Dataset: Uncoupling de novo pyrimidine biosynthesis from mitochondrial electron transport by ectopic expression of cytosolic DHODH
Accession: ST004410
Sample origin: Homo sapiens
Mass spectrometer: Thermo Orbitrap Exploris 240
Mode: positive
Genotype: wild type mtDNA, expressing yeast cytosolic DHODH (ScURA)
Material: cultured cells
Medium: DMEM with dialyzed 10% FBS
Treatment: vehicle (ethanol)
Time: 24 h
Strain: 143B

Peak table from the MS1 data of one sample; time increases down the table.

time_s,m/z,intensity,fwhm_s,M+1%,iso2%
90,518.322,2.2e5,15,-,-
90,215.128,2.1e5,12,-,-
90,109.101,1.9e5,11,-,-
90,194.154,1.7e5,9,-,-
90,196.170,1.7e5,13,-,-
90,243.207,1.5e5,6,-,-
90,220.133,1.4e5,9,-,-
90,362.254,1.4e5,5,-,-
90,204.138,1.3e5,7,-,-
90,165.127,1.3e5,4,-,-
90,363.178,1.3e5,10,-,-
90,183.102,9.0e5,8,-,-
90,344.228,7.0e5,6,-,-
90,193.144,5.6e5,6,-,-
90,300.290,5.3e5,28,-,-
90,155.107,5.3e5,8,-,-
90,174.149,4.7e5,6,-,-
90,179.107,2.9e5,14,-,-
90,165.091,2.7e5,11,-,-
90,166.159,2.1e5,4,-,-
90,269.099,2.1e5,21,-,-
90,173.117,1.5e5,7,-,-
90,99.044,1.3e5,11,-,-
91,171.149,8.2e5,172,-,-
91,231.170,8.2e5,5,-,-
91,283.175,6.7e5,6,-,-
91,172.133,5.3e5,10,-,-
91,244.154,3.3e5,6,-,-
91,240.232,2.9e5,9,-,-
91,136.112,2.8e5,7,-,-
91,402.249,2.6e5,5,-,-
91,330.228,2.5e5,4,-,-
91,117.091,2.3e5,12,-,-
91,146.118,1.9e5,6,-,-
91,164.107,1.6e5,8,-,-
91,166.123,1.5e5,8,-,-
91,154.123,1.5e5,6,-,-
91,149.096,1.5e5,7,-,-
91,196.118,1.4e5,6,-,-
91,179.091,1.4e5,10,-,-
91,139.112,1.4e5,7,-,-
91,206.118,1.2e5,5,-,-
91,125.096,1.1e5,13,-,-
91,150.091,1.1e5,6,-,-
91,171.138,1.1e5,9,-,-
92,256.176,1.0e6,4,-,-
92,306.181,7.9e5,5,-,-
92,180.102,7.2e5,10,-,-
92,217.155,6.9e5,3,-,-
92,156.138,6.9e5,6,-,-
92,240.142,5.4e5,4,-,-
92,226.144,5.3e5,9,-,-
92,185.128,4.8e5,5,-,-
92,218.139,4.7e5,6,-,-
92,185.117,4.5e5,12,-,-
92,169.086,4.0e5,12,-,-
92,126.091,3.1e5,5,-,-
92,122.096,3.1e5,10,-,-
92,182.118,2.9e5,7,-,-
92,170.154,2.7e5,4,-,-
92,141.091,2.7e5,8,-,-
92,240.123,2.6e5,5,-,-
92,153.091,2.6e5,13,-,-
92,199.097,2.5e5,10,-,-
92,230.139,2.4e5,12,-,-
92,222.113,2.4e5,6,-,-
92,201.112,2.3e5,10,-,-
92,199.133,2.1e5,13,-,-
92,254.139,2.0e5,7,-,-
92,245.138,2.0e5,5,-,-
92,127.075,2.0e5,9,-,-
92,142.123,2.0e5,5,-,-
92,168.138,1.9e5,9,-,-
92,168.102,1.9e5,4,-,-
92,214.144,1.9e5,8,-,-
92,192.102,1.9e5,10,-,-
92,180.138,1.8e5,7,-,-
92,187.096,1.8e5,5,-,-
92,208.133,1.7e5,9,-,-
92,196.133,1.7e5,6,-,-
92,85.065,1.6e5,4,-,-
92,242.139,1.6e5,6,-,-
92,121.101,1.6e5,10,-,-
92,268.154,1.6e5,8,-,-
92,158.118,1.6e5,5,-,-
92,181.086,1.6e5,10,-,-
92,246.134,1.5e5,20,-,-
92,210.149,1.5e5,10,-,-
92,178.123,1.5e5,24,-,-
92,225.196,1.5e5,18,-,-
92,133.086,1.2e5,6,-,-
92,236.128,1.2e5,8,-,-
92,278.160,1.1e5,6,-,-
92,139.075,1.1e5,6,-,-
92,131.070,9.5e4,43,-,-
93,186.112,1.1e6,5,-,-
93,184.133,9.3e5,5,-,-
93,307.115,8.7e5,5,-,-
93,188.128,7.4e5,4,-,-
93,162.058,6.9e5,3,-,-
93,228.123,5.9e5,4,-,-
93,219.113,5.1e5,10,-,-
93,456.126,4.8e5,3,-,-
93,192.069,4.4e5,3,-,-
93,165.076,4.4e5,4,-,-
93,209.102,4.4e5,3,-,-
93,233.150,4.0e5,3,-,-
93,202.144,4.0e5,5,-,-
93,214.107,3.9e5,5,-,-
93,194.082,3.8e5,4,-,-
93,203.139,3.8e5,4,-,-
93,196.097,3.6e5,7,-,-
93,261.121,3.6e5,5,-,-
93,215.139,3.5e5,5,-,-
93,202.086,3.3e5,10,-,-
93,212.128,3.0e5,5,-,-
93,260.161,3.0e5,3,-,-
93,170.081,2.9e5,3,-,-
93,200.128,2.9e5,10,-,-
93,166.086,2.6e5,5,-,-
93,204.123,2.6e5,6,-,-
93,174.112,2.6e5,5,-,-
93,216.123,2.4e5,11,-,-
93,388.196,2.4e5,5,-,-
93,164.071,2.4e5,10,-,-
93,225.123,2.4e5,4,-,-
93,232.154,2.3e5,8,-,-
93,132.102,2.2e5,11,-,-
93,152.107,2.1e5,14,-,-
93,224.128,2.1e5,8,-,-
93,260.149,1.9e5,8,-,-
93,189.123,1.9e5,4,-,-
93,257.150,1.8e5,4,-,-
93,178.086,1.7e5,8,-,-
93,302.160,1.7e5,4,-,-
93,89.060,1.7e5,17,-,-
93,208.097,1.6e5,4,-,-
93,234.134,1.5e5,6,-,-
93,601.335,1.3e5,4,-,-
93,157.086,1.2e5,6,-,-
93,154.086,1.1e5,8,-,-
93,162.091,1.1e5,9,-,-
93,266.139,9.3e4,4,-,-
93,84.044,9.1e4,28,-,-
94,194.118,7.5e5,28,-,-
94,353.117,5.8e5,6,-,-
94,187.144,1.9e5,5,-,-
94,156.102,1.9e5,6,-,-
94,323.089,1.7e5,7,-,-
94,244.118,1.5e5,11,-,-
95,156.981,2.8e5,8,-,-
95,158.096,2.5e5,13,-,-
95,315.159,1.6e5,16,-,-
95,213.094,1.5e5,3,-,-
95,146.096,1.5e5,10,-,-
95,148.043,1.5e5,7,-,-
95,220.935,1.3e5,18,-,-
95,369.352,1.1e5,18,-,-
95,423.183,1.0e5,20,-,-
95,375.099,1.0e5,5,-,-
95,261.160,8.6e4,7,-,-
95,89.107,7.4e4,25,-,-
96,151.096,7.7e5,19,-,-
96,413.266,2.8e5,53,26,-
96,72.081,1.4e5,22,-,-
96,138.091,1.2e5,17,-,-
96,232.040,1.2e5,20,-,-
96,401.195,1.1e5,10,-,-
96,160.112,9.6e4,13,-,-
96,173.100,8.0e4,10,-,-
96,308.091,7.2e4,18,-,-
96,429.240,6.8e4,36,-,-
96,266.013,6.7e4,11,-,-
97,214.091,7.9e5,20,-,-
97,274.274,1.9e5,21,-,-
97,100.039,1.4e5,31,-,-
97,380.164,9.7e4,7,-,-
97,164.930,9.2e4,28,-,-
97,112.087,8.0e4,24,-,-
97,144.102,7.1e4,12,-,-
98,146.165,5.3e5,19,-,-
98,271.075,5.2e5,9,-,-
98,216.066,3.5e5,25,-,-
98,146.027,2.4e5,7,-,-
98,221.118,1.4e5,8,-,-
98,330.191,1.4e5,9,-,-
98,206.139,1.3e5,12,-,-
98,142.948,1.0e5,21,-,-
98,95.060,7.4e4,10,-,-
98,433.242,6.9e4,6,-,-
99,172.097,9.1e5,14,-,-
99,184.097,3.0e5,9,-,-
99,168.123,1.9e5,14,-,-
99,258.074,1.8e5,8,-,-
99,355.064,1.7e5,12,-,-
99,114.094,1.6e5,21,-,-
99,142.086,1.2e5,16,-,-
99,437.346,1.2e5,20,-,-
99,354.036,1.0e5,21,-,-
99,232.112,8.7e4,9,-,-
99,461.211,8.4e4,5,-,-
99,140.071,7.1e4,15,-,-
100,202.107,5.9e5,10,13,-
100,86.060,4.4e5,24,-,-
100,156.081,3.9e5,9,-,-
100,453.188,3.1e5,8,-,-
100,264.082,1.5e5,9,-,-
100,115.088,1.2e5,8,-,-
100,176.971,1.2e5,13,-,-
100,90.055,1.1e5,11,-,-
100,273.091,1.0e5,10,-,-
100,144.982,9.1e4,30,-,-
100,435.177,7.1e4,4,-,-
101,250.051,6.3e5,29,-,-
101,227.175,2.5e5,9,-,-
101,271.227,8.5e4,28,-,-
102,160.076,1.6e5,14,-,-
102,102.091,1.2e5,17,-,-
102,166.107,1.1e5,22,-,-
102,371.316,8.8e4,166,-,-
102,193.095,7.4e4,20,-,-
102,191.082,6.2e4,22,-,-
102,436.342,3.8e5,21,-,-
102,74.096,3.5e5,21,-,-
102,130.086,1.7e5,22,-,-
102,410.041,8.1e4,17,-,-
102,178.107,7.8e4,34,-,-
102,148.097,7.6e4,27,-,-
102,98.060,7.4e4,39,-,-
102,509.185,7.4e4,11,-,-
103,220.112,1.3e5,4,-,-
103,139.050,1.2e5,9,-,-
103,173.071,1.1e5,14,-,-
103,256.059,9.0e4,35,-,-
104,124.076,8.3e4,12,-,-
105,236.073,1.3e5,31,-,-
105,327.382,7.1e4,22,-,-
108,445.165,3.0e5,26,17,-
108,212.099,2.8e5,5,-,-
108,110.060,1.8e5,15,-,-
108,212.103,9.5e4,4,-,-
109,166.975,1.0e5,34,-,-
109,427.155,6.4e4,23,-,-
113,212.033,1.5e5,36,-,-
114,128.954,3.1e5,36,-,-
115,360.363,8.9e4,23,-,-
117,123.055,9.9e5,9,-,-
117,167.093,1.6e5,16,-,-
117,85.076,7.7e5,4,-,-
117,74.060,6.5e5,4,-,-
117,103.087,4.7e5,4,-,-
117,101.071,1.5e5,4,-,-
118,296.052,1.1e5,29,-,-
119,62.982,8.8e4,38,-,-
121,234.918,8.1e4,28,-,-
121,168.946,7.0e4,36,-,-
128,136.112,6.4e4,38,-,-
130,85.076,5.5e5,4,-,-
130,98.071,1.7e5,4,-,-
130,103.087,1.6e5,4,-,-
133,331.002,6.2e4,48,-,-
138,85.076,7.3e5,3,-,-
138,74.060,5.4e5,4,-,-
138,98.071,4.9e5,3,-,-
138,103.087,2.2e5,3,-,-
138,101.071,2.2e5,4,-,-
138,112.087,7.4e4,5,-,-
146,85.076,9.5e5,3,-,-
146,101.071,2.4e5,5,-,-
146,103.087,1.1e5,4,-,-
146,99.055,1.0e5,5,-,-
146,122.071,8.8e4,4,-,-
146,663.454,7.8e4,35,-,-
146,76.039,7.8e4,5,-,-
146,101.035,7.6e4,4,-,-
146,140.082,6.3e4,5,-,-
147,332.186,1.0e5,163,-,-
147,331.202,6.4e4,32,-,-
149,272.258,2.8e5,17,-,-
149,225.196,2.0e5,19,14,-
149,307.115,1.9e5,6,-,-
149,343.296,1.4e5,9,-,-
149,170.096,1.4e5,8,-,-
149,318.300,1.3e5,8,-,-
149,251.185,1.2e5,31,-,-
149,388.254,1.1e5,21,-,-
149,193.144,9.5e4,23,-,-
149,336.181,6.5e4,18,-,-
150,214.253,5.3e5,8,15,-
150,285.133,2.5e5,4,-,-
150,212.164,2.5e5,4,-,-
150,313.176,2.1e5,16,-,-
150,262.144,2.1e5,4,-,-
150,399.213,1.8e5,5,-,-
150,165.076,1.7e5,4,-,-
150,227.175,1.3e5,6,-,-
150,240.171,1.2e5,10,-,-
150,302.160,1.2e5,3,-,-
150,174.149,9.8e4,5,-,-
150,284.295,9.6e4,16,-,-
150,272.295,8.9e4,8,-,-
150,704.579,8.0e4,20,-,-
150,314.269,7.8e4,8,-,-
150,288.253,7.6e4,17,-,-
150,476.307,7.4e4,23,-,-
151,515.170,1.0e6,3,-,-
151,198.149,9.6e5,4,-,-
151,360.363,9.2e5,6,29,-
151,253.128,8.9e5,3,-,-
151,184.133,7.3e5,3,-,-
151,326.208,6.1e5,4,-,-
151,96.044,5.9e5,4,-,-
151,270.155,5.8e5,3,-,-
151,314.181,5.7e5,3,-,-
151,116.107,5.4e5,4,-,-
151,202.180,5.3e5,5,-,-
151,132.102,4.3e5,4,-,-
151,206.139,4.2e5,4,-,-
151,216.159,4.2e5,4,-,-
151,217.155,4.1e5,5,-,-
151,383.229,3.8e5,3,-,-
151,228.123,3.8e5,4,-,-
151,274.274,3.7e5,7,14,-
151,237.123,3.7e5,4,-,-
151,369.213,3.6e5,4,-,-
151,244.264,3.6e5,5,11,-
151,231.170,3.5e5,3,-,-
151,261.121,3.5e5,15,18,-
151,89.071,3.2e5,3,-,-
151,202.144,2.9e5,3,-,-
151,295.165,2.9e5,4,-,-
151,161.092,2.9e5,5,-,-
151,190.053,2.9e5,3,-,-
151,281.150,2.6e5,3,-,-
151,126.091,2.5e5,4,-,-
151,156.138,2.5e5,5,-,-
151,311.185,2.4e5,4,-,-
151,212.128,2.3e5,4,-,-
151,428.374,2.3e5,7,-,-
151,142.086,2.2e5,5,-,-
151,136.062,2.2e5,5,-,-
151,180.102,2.1e5,5,-,-
151,152.107,2.1e5,4,-,-
151,283.122,2.0e5,5,-,-
151,155.118,2.0e5,6,-,-
151,154.086,1.9e5,4,-,-
151,175.087,1.8e5,4,-,-
151,209.154,1.7e5,4,-,-
151,316.285,1.7e5,5,-,-
151,430.389,1.7e5,6,-,-
151,230.139,1.7e5,5,-,-
151,334.295,1.6e5,7,-,-
151,134.081,1.6e5,5,-,-
151,392.218,1.6e5,4,-,-
151,230.175,1.6e5,5,-,-
151,200.128,1.6e5,5,-,-
151,400.244,1.6e5,38,-,-
151,127.087,1.5e5,5,-,-
151,187.144,1.5e5,3,-,-
151,213.123,1.5e5,3,-,-
151,86.096,1.5e5,5,-,-
151,214.144,1.5e5,4,-,-
151,193.134,1.4e5,11,-,-
151,285.098,1.3e5,6,-,-
151,254.139,1.3e5,4,-,-
151,238.108,1.3e5,5,-,-
151,182.118,1.2e5,5,-,-
151,260.128,1.2e5,3,-,-
151,224.128,1.2e5,5,-,-
151,257.150,1.2e5,5,-,-
151,260.149,1.2e5,4,-,-
151,238.144,1.1e5,5,-,-
151,183.102,1.1e5,5,-,-
151,83.060,1.1e5,9,-,-
151,432.281,1.0e5,24,-,-
151,256.166,1.0e5,11,-,-
151,181.134,9.8e4,6,-,-
151,298.347,9.3e4,6,-,-
151,226.927,9.3e4,6,-,-
151,251.139,8.9e4,5,-,-
151,186.149,8.9e4,7,-,-
151,227.128,8.7e4,10,-,-
151,195.113,8.4e4,6,-,-
151,242.139,8.2e4,8,-,-
151,111.055,8.0e4,12,-,-
151,102.055,7.9e4,7,-,-
151,192.102,7.2e4,6,-,-
151,365.207,7.2e4,28,-,-
151,388.394,6.8e4,6,-,-
151,158.118,6.6e4,6,-,-
151,440.358,6.2e4,90,-,-
151,189.123,1.1e6,4,-,-
151,188.128,1.0e6,4,-,-
151,204.123,9.4e5,4,-,-
151,124.059,9.2e5,4,-,-
151,219.134,9.0e5,4,-,-
151,203.139,8.7e5,4,-,-
151,190.107,8.2e5,6,-,-
151,260.161,8.0e5,4,-,-
151,223.118,7.6e5,4,-,-
